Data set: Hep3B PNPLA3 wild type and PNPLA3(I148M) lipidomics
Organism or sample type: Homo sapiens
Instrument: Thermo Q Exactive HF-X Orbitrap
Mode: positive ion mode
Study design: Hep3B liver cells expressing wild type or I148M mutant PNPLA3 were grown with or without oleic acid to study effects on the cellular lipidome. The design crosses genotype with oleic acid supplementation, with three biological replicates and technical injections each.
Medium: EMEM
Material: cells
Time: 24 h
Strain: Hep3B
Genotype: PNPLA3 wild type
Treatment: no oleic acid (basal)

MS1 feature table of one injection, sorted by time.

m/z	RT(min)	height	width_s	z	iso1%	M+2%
1478.116	13.18	6.2e5	11	1	81	-
824.556	13.20	2.5e6	19	1	61	-
1548.184	13.20	1.2e6	15	-	-	-
781.556	13.20	8.8e5	43	-	-	-
804.621	13.21	1.1e6	25	-	-	-
787.016	13.21	6.2e5	17	-	-	-
1573.197	13.23	1.8e6	16	1	50	-
787.535	13.23	1.0e6	10	-	-	-
793.562	13.23	1.0e6	12	-	-	-
786.465	13.23	7.9e5	8	-	-	-
838.557	13.23	7.2e5	4	-	-	-
816.576	13.24	2.7e6	19	-	-	-
786.666	13.24	2.7e6	15	1	43	-
1546.179	13.24	2.0e6	17	-	-	-
1026.192	13.24	1.1e6	6	1	84	67
1535.098	13.24	8.5e5	7	-	-	-
1596.192	13.24	7.5e5	12	-	-	-
795.608	13.24	6.9e5	15	-	-	-
865.579	13.24	6.8e5	4	-	-	-
782.607	13.24	6.5e5	6	-	-	-
723.509	13.24	6.4e5	9	-	-	-
786.734	13.24	6.4e5	20	-	-	-
786.997	13.24	5.9e5	12	-	-	-
811.651	13.24	5.7e5	19	-	-	-
786.686	13.25	2.8e6	19	1	61	-
790.613	13.25	1.7e6	15	-	-	-
1515.115	13.25	7.6e5	9	-	-	-
782.506	13.25	5.9e5	5	-	-	-
1488.100	13.27	4.5e6	6	1	99	50
1531.150	13.27	4.2e6	8	1	52	25
1504.131	13.27	3.2e6	9	1	82	45
882.606	13.27	1.3e6	5	-	-	-
551.503	13.27	1.2e6	7	1	47	-
1552.128	13.27	1.1e6	8	1	65	-
738.650	13.27	8.1e5	9	-	-	-
1335.851	13.27	8.0e5	6	-	-	-
1518.144	13.27	8.0e5	12	1	95	-
1237.177	13.27	6.7e5	6	1	94	72
786.515	13.28	2.3e6	24	1	64	38
753.549	13.28	2.2e6	8	1	43	-
313.273	13.28	2.0e6	7	1	24	-
1534.095	13.28	7.6e5	6	-	-	-
752.559	13.28	5.9e5	10	-	-	-
828.506	13.28	5.8e5	10	-	-	-
809.651	13.30	4.3e6	16	1	39	-
1482.903	13.30	2.1e6	6	1	88	41
566.550	13.30	2.1e6	7	1	56	-
282.279	13.30	1.6e6	9	-	-	-
793.090	13.30	1.3e6	13	-	-	-
1526.114	13.30	8.5e5	9	1	89	-
1148.766	13.30	7.1e5	7	-	-	-
750.528	13.30	6.4e5	9	-	-	-
214.345	13.31	1.4e6	8	-	-	-
781.181	13.33	8.1e5	14	-	-	-
1236.176	13.33	5.9e5	8	-	-	-
840.574	13.34	1.9e6	15	1	60	-
341.305	13.34	8.1e5	10	-	-	-
826.559	13.34	7.2e5	17	-	-	-
922.290	13.36	2.3e6	7	-	-	-
799.603	13.36	2.2e6	19	-	-	-
923.291	13.37	2.2e6	7	1	89	43
793.088	13.37	1.4e6	7	-	-	-
891.595	13.39	4.2e6	6	1	63	18
913.577	13.39	1.7e6	6	1	54	-
780.192	13.39	1.3e6	16	-	-	-
779.565	13.39	1.3e6	11	-	-	-
798.599	13.40	4.1e6	22	-	-	-
818.605	13.40	2.8e6	13	1	45	23
771.635	13.40	1.8e6	14	-	-	-
829.678	13.40	8.7e5	14	1	74	-
876.570	13.40	6.5e5	24	-	-	-
1279.825	13.42	5.2e6	6	1	75	33
614.484	13.42	2.1e6	406	-	-	-
745.657	13.42	1.7e6	12	-	-	-
830.637	13.42	1.7e6	19	1	54	-
1027.912	13.42	1.1e6	19	1	86	-
944.559	13.42	5.8e5	8	-	-	-
615.534	13.42	5.7e5	10	-	-	-
785.232	13.43	2.7e6	6	-	-	-
786.233	13.43	2.3e6	6	1	67	36
658.510	13.43	1.7e6	395	-	-	-
1349.057	13.44	1.4e6	8	1	79	45
1323.043	13.44	9.2e5	8	1	82	-
730.661	13.44	7.0e5	9	-	-	-
767.602	13.44	6.0e5	14	-	-	-
807.572	13.46	1.4e6	17	-	-	-
825.619	13.46	1.3e6	23	-	-	-
1106.755	13.46	9.8e5	7	1	74	-
707.496	13.46	5.5e5	11	1	50	-
1103.940	13.47	6.3e6	6	1	72	30
1119.914	13.47	6.3e5	4	-	-	-
579.438	13.49	3.8e6	6	1	34	-
523.472	13.49	3.0e6	6	1	36	-
848.617	13.49	1.3e6	12	1	51	-
1309.835	13.49	9.1e5	7	1	75	-
1098.986	13.49	6.2e5	4	1	67	-
558.509	13.50	5.7e6	6	1	42	10
806.568	13.50	2.7e6	12	-	-	-
686.574	13.50	1.4e6	7	-	-	-
691.527	13.50	1.3e6	5	-	-	-
